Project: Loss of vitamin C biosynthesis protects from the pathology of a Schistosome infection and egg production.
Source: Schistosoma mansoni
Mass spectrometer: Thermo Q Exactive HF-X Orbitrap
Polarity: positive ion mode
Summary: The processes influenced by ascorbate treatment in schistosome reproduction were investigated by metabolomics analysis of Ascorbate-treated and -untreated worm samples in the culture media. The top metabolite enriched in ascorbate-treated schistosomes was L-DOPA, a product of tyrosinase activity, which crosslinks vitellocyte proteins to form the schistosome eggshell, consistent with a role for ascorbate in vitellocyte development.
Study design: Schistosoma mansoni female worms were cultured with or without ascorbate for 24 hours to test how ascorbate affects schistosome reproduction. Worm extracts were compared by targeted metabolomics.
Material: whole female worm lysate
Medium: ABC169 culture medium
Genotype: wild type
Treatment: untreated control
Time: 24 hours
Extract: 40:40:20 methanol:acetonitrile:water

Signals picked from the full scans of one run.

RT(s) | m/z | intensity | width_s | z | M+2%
654 | 528.938 | 1.2e5 | 9 | - | -
654 | 82.052 | 1.0e5 | 25 | - | -
654 | 222.054 | 9.0e4 | 22 | - | -
654 | 269.106 | 8.6e4 | 25 | - | -
654 | 544.911 | 8.6e4 | 9 | - | -
654 | 984.629 | 6.8e4 | 8 | - | -
655 | 984.958 | 2.4e5 | 8 | - | -
655 | 258.979 | 9.8e4 | 20 | - | -
655 | 95.085 | 9.3e4 | 46 | - | -
655 | 257.148 | 8.7e4 | 20 | - | -
656 | 215.015 | 1.5e6 | 10 | - | -
656 | 181.028 | 1.0e6 | 22 | - | -
656 | 868.905 | 1.6e5 | 6 | - | -
656 | 206.077 | 1.5e5 | 11 | - | -
656 | 779.605 | 1.4e5 | 8 | - | -
656 | 749.907 | 1.4e5 | 35 | - | -
656 | 899.883 | 1.3e5 | 8 | - | -
656 | 899.787 | 1.1e5 | 13 | - | -
656 | 167.048 | 1.0e5 | 22 | - | -
656 | 97.028 | 8.1e4 | 14 | - | -
656 | 72.044 | 7.5e4 | 14 | - | -
657 | 236.997 | 7.6e5 | 13 | - | -
657 | 252.971 | 5.0e5 | 11 | - | -
657 | 230.989 | 2.2e5 | 10 | - | -
657 | 70.066 | 1.7e5 | 7 | - | -
657 | 984.694 | 1.3e5 | 17 | 3 | -
657 | 248.058 | 1.1e5 | 16 | - | -
657 | 297.005 | 1.1e5 | 13 | - | -
657 | 466.979 | 1.0e5 | 7 | - | -
657 | 952.516 | 7.3e4 | 9 | - | -
657 | 268.945 | 7.2e4 | 13 | - | -
658 | 165.050 | 8.9e5 | 20 | - | -
658 | 407.029 | 1.6e5 | 8 | - | -
658 | 429.011 | 1.2e5 | 8 | - | -
658 | 817.625 | 9.1e4 | 10 | - | -
658 | 315.067 | 7.7e4 | 8 | - | -
658 | 451.006 | 6.1e4 | 6 | - | -
660 | 316.050 | 3.2e5 | 13 | - | -
660 | 297.056 | 2.7e5 | 11 | - | -
660 | 140.001 | 1.8e5 | 18 | - | -
660 | 869.087 | 1.6e5 | 13 | - | -
660 | 216.019 | 9.3e4 | 8 | - | -
660 | 175.118 | 7.5e4 | 10 | - | -
660 | 923.837 | 7.4e4 | 13 | - | -
661 | 483.990 | 8.5e5 | 11 | 1 | -
661 | 149.023 | 6.7e5 | 86 | - | -
661 | 275.024 | 2.0e5 | 14 | - | -
661 | 256.029 | 1.7e5 | 16 | - | -
661 | 820.693 | 1.3e5 | 28 | 3 | -
661 | 817.716 | 1.3e5 | 9 | - | -
661 | 869.202 | 1.1e5 | 24 | - | -
661 | 274.953 | 9.6e4 | 18 | - | -
661 | 199.038 | 8.8e4 | 10 | - | -
661 | 310.008 | 8.0e4 | 8 | - | -
662 | 70.065 | 1.4e6 | 22 | 1 | -
662 | 243.025 | 2.0e5 | 13 | - | -
662 | 505.959 | 1.5e5 | 11 | - | -
662 | 938.923 | 8.6e4 | 10 | - | -
662 | 505.972 | 7.7e4 | 9 | - | -
662 | 899.184 | 6.0e4 | 14 | - | -
663 | 331.006 | 1.0e5 | 9 | - | -
663 | 279.092 | 8.0e4 | 9 | - | -
663 | 952.407 | 7.6e4 | 9 | - | -
664 | 115.086 | 2.4e6 | 16 | 1 | -
664 | 984.897 | 1.6e5 | 18 | - | -
664 | 820.858 | 1.4e5 | 14 | - | -
664 | 298.186 | 1.2e5 | 41 | - | -
664 | 109.028 | 1.0e5 | 26 | - | -
664 | 125.107 | 8.5e4 | 10 | - | -
665 | 984.829 | 1.4e5 | 14 | - | -
665 | 97.076 | 1.4e5 | 44 | - | -
665 | 868.967 | 1.4e5 | 9 | - | -
665 | 923.276 | 1.3e5 | 23 | - | -
665 | 869.262 | 1.1e5 | 8 | - | -
665 | 857.266 | 1.1e5 | 9 | - | -
665 | 133.125 | 1.1e5 | 17 | - | -
665 | 225.015 | 9.5e4 | 14 | - | -
665 | 714.472 | 9.1e4 | 5 | 3 | -
666 | 116.068 | 1.7e5 | 11 | - | -
666 | 133.094 | 1.6e5 | 11 | - | -
666 | 116.073 | 1.6e5 | 16 | - | -
666 | 150.058 | 1.2e5 | 68 | - | -
666 | 133.069 | 8.3e4 | 13 | - | -
666 | 134.094 | 6.9e4 | 13 | - | -
666 | 118.110 | 6.7e4 | 13 | - | -
666 | 300.470 | 5.2e4 | 13 | - | -
668 | 869.146 | 2.8e5 | 9 | - | -
668 | 923.340 | 1.9e5 | 13 | - | -
668 | 746.095 | 1.9e5 | 14 | - | -
668 | 779.697 | 1.7e5 | 10 | - | -
668 | 939.049 | 9.9e4 | 8 | - | -
668 | 1001.584 | 8.7e4 | 20 | - | -
668 | 344.184 | 8.0e4 | 17 | - | -
668 | 940.295 | 7.6e4 | 8 | - | -
669 | 177.060 | 1.0e5 | 13 | - | -
669 | 138.054 | 7.1e4 | 14 | - | -
669 | 698.251 | 6.7e4 | 43 | - | -
670 | 869.203 | 1.5e5 | 10 | - | -
670 | 127.039 | 1.5e5 | 16 | - | -
670 | 82.052 | 6.7e4 | 14 | - | -
670 | 199.039 | 6.3e4 | 7 | - | -
670 | 225.042 | 6.0e4 | 8 | - | -
671 | 272.016 | 8.6e4 | 36 | - | -
671 | 248.058 | 7.6e4 | 13 | - | -
672 | 362.984 | 1.5e5 | 22 | - | -
672 | 940.543 | 1.2e5 | 8 | - | -
672 | 779.608 | 1.2e5 | 16 | - | -
672 | 104.992 | 6.6e4 | 10 | - | -
672 | 431.084 | 6.4e4 | 15 | - | -
673 | 341.002 | 2.2e5 | 22 | - | -
673 | 195.122 | 9.1e4 | 21 | - | -
673 | 373.097 | 8.3e4 | 90 | - | -
673 | 279.092 | 7.2e4 | 7 | - | -
675 | 779.424 | 1.8e5 | 9 | - | -
675 | 857.366 | 1.4e5 | 21 | - | -
675 | 230.149 | 1.4e5 | 22 | - | -
675 | 714.556 | 1.0e5 | 16 | - | -
675 | 370.294 | 9.0e4 | 15 | - | -
675 | 193.001 | 8.2e4 | 30 | - | -
675 | 869.026 | 7.0e4 | 8 | - | -
675 | 150.026 | 6.7e4 | 9 | - | -
675 | 1001.446 | 6.6e4 | 13 | - | -
675 | 152.070 | 6.6e4 | 14 | - | -
675 | 499.162 | 5.9e4 | 10 | - | -
676 | 322.992 | 5.8e5 | 9 | - | -
676 | 477.181 | 2.6e5 | 14 | - | -
676 | 384.966 | 1.7e5 | 15 | - | -
676 | 817.803 | 1.4e5 | 31 | - | -
676 | 714.637 | 1.2e5 | 27 | - | -
676 | 899.586 | 1.1e5 | 16 | - | -
676 | 101.071 | 9.4e4 | 28 | - | -
676 | 422.921 | 8.0e4 | 10 | - | -
676 | 369.248 | 7.8e4 | 15 | - | -
676 | 406.947 | 7.0e4 | 12 | - | -
676 | 869.322 | 6.6e4 | 9 | - | -
677 | 400.939 | 1.4e5 | 15 | - | -
677 | 952.632 | 1.2e5 | 28 | - | -
678 | 114.073 | 9.5e4 | 25 | - | -
678 | 178.058 | 7.9e4 | 25 | - | -
678 | 235.079 | 6.2e4 | 5 | - | -
678 | 199.107 | 5.8e4 | 15 | - | -
680 | 857.264 | 1.0e5 | 8 | - | -
680 | 185.092 | 6.6e4 | 14 | - | -
681 | 952.407 | 1.4e5 | 12 | - | -
681 | 405.198 | 1.3e5 | 44 | - | -
681 | 104.992 | 6.8e4 | 15 | - | -
683 | 144.023 | 8.6e4 | 20 | - | -
683 | 240.010 | 7.3e4 | 18 | - | -
684 | 212.100 | 1.1e5 | 27 | - | -
684 | 178.122 | 7.9e4 | 15 | - | -
684 | 159.076 | 7.6e4 | 23 | - | -
684 | 374.902 | 7.1e4 | 16 | - | -
685 | 156.079 | 2.8e5 | 7 | - | -
686 | 487.212 | 1.5e6 | 16 | 1 | -
686 | 70.066 | 1.4e5 | 7 | - | -
686 | 590.423 | 8.7e4 | 36 | - | -
687 | 161.128 | 6.5e5 | 14 | - | -
687 | 509.194 | 1.9e5 | 16 | - | -
687 | 714.724 | 1.4e5 | 24 | - | -
687 | 880.338 | 1.1e5 | 17 | - | -
688 | 156.080 | 2.1e5 | 44 | - | -
688 | 212.101 | 1.2e5 | 7 | - | -
688 | 360.218 | 1.1e5 | 30 | - | -
688 | 984.760 | 9.1e4 | 7 | - | -
688 | 172.115 | 8.9e4 | 8 | - | -
688 | 880.037 | 8.4e4 | 12 | - | -
688 | 94.929 | 7.8e4 | 7 | - | -
690 | 189.134 | 1.9e5 | 15 | - | -
690 | 714.474 | 1.3e5 | 9 | - | -
690 | 225.401 | 9.8e4 | 30 | - | -
690 | 222.054 | 9.0e4 | 28 | - | -
692 | 545.978 | 6.7e5 | 12 | - | -
692 | 545.965 | 6.2e5 | 13 | - | -
692 | 561.952 | 2.3e5 | 12 | - | -
692 | 749.821 | 1.2e5 | 8 | - | -
692 | 207.017 | 8.7e4 | 44 | - | -
692 | 547.964 | 8.1e4 | 13 | - | -
692 | 252.143 | 7.3e4 | 10 | - | -
692 | 213.123 | 7.1e4 | 20 | - | -
693 | 181.028 | 8.7e5 | 17 | - | -
693 | 586.991 | 8.0e5 | 13 | 1 | 13
693 | 567.947 | 1.7e5 | 13 | - | -
693 | 779.519 | 1.5e5 | 22 | - | -
693 | 857.566 | 1.5e5 | 25 | - | -
693 | 869.141 | 1.3e5 | 7 | - | -
693 | 212.089 | 1.2e5 | 45 | - | -
693 | 857.365 | 9.7e4 | 14 | - | -
694 | 165.050 | 8.2e5 | 15 | - | -
694 | 563.975 | 5.5e5 | 10 | 1 | -
694 | 567.960 | 1.9e5 | 14 | - | -
694 | 152.056 | 1.5e5 | 14 | - | -
694 | 199.038 | 1.4e5 | 18 | - | -
694 | 240.011 | 1.0e5 | 17 | - | -
694 | 167.048 | 1.0e5 | 10 | - | -
694 | 583.921 | 8.0e4 | 12 | - | -
694 | 204.994 | 7.7e4 | 10 | - | -
694 | 202.107 | 6.6e4 | 14 | - | -
694 | 155.081 | 5.7e4 | 12 | - | -
695 | 546.967 | 1.7e5 | 14 | - | -
695 | 585.957 | 1.1e5 | 13 | - | -
